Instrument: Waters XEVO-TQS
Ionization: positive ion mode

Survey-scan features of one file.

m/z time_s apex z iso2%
445.757 617 9.6e6 - -
518.538 617 9.1e6 - -
684.387 617 7.7e6 - -
628.507 617 7.3e6 - -
609.881 620 1.0e7 - -
610.137 620 8.8e6 - -
609.625 620 8.7e6 - -
797.807 620 8.5e6 - -
754.602 620 8.5e6 - -
561.937 620 8.2e6 - -
446.461 623 1.1e7 - -
496.326 623 9.9e6 - -
610.009 623 9.9e6 - -
460.543 623 8.5e6 - -
490.565 627 1.0e7 - -
609.689 627 9.1e6 - -
606.168 627 8.9e6 - -
496.134 627 8.8e6 - -
578.708 627 8.7e6 - -
562.578 630 9.5e6 - -
496.070 630 7.3e6 - -
711.206 633 9.9e6 - -
562.642 633 9.1e6 - -
628.251 633 8.9e6 - -
561.873 633 8.6e6 - -
610.073 636 9.5e6 - -
606.104 639 1.0e7 - -
430.201 639 8.4e6 - -
528.524 642 9.2e6 - -
496.454 642 8.8e6 - -
562.001 642 8.1e6 - -
609.753 646 9.3e6 - -
473.986 646 8.8e6 - -
473.858 646 8.3e6 - -
628.571 649 9.1e6 - -
430.329 649 8.3e6 - -
609.817 652 9.6e6 - -
606.552 652 9.3e6 - -
496.390 658 1.2e7 - -
665.696 658 1.1e7 - -
